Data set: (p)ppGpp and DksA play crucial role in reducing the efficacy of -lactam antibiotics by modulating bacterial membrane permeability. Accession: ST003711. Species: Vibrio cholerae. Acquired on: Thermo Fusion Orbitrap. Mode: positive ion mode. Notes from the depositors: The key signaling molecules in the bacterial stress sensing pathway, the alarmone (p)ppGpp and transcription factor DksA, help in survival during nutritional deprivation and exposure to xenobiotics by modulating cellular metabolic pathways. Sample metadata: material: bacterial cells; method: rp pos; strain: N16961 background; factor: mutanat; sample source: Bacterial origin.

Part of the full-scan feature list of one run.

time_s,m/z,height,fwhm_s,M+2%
135,167.055,1.3e4,168,-
135,217.107,6.3e3,133,-
135,175.148,4.9e3,55,-
135,211.133,4.6e3,28,-
135,405.010,4.2e3,14,-
135,243.196,4.0e3,23,-
137,120.981,2.7e4,151,-
137,106.992,1.2e4,108,-
137,375.102,5.0e3,50,-
137,142.167,3.9e3,7,-
137,93.055,3.4e3,18,-
139,129.066,5.0e3,46,-
139,100.112,4.2e3,74,-
139,203.143,4.1e3,21,-
139,145.086,3.1e3,12,-
141,278.573,1.9e4,14,-
141,213.221,9.0e3,131,-
141,373.081,6.3e3,62,-
141,205.122,5.5e3,53,-
141,90.063,5.4e3,51,-
141,86.105,5.1e3,170,-
141,206.102,4.7e3,69,-
141,229.180,3.7e3,28,-
143,359.316,1.0e4,195,-
143,75.081,8.9e3,149,-
143,327.015,6.7e3,12,-
143,556.138,6.0e3,23,-
143,278.183,5.7e3,119,-
143,365.023,4.2e3,12,-
143,640.046,3.8e3,16,-
143,237.185,3.4e3,7,-
143,141.066,3.2e3,19,-
144,165.091,4.0e4,14,-
144,269.161,2.2e4,9,-
144,265.253,7.5e3,103,-
144,289.041,7.4e3,12,-
144,585.073,6.7e3,12,-
144,302.172,6.0e3,43,-
144,153.054,5.4e3,21,-
144,702.092,4.2e3,9,-
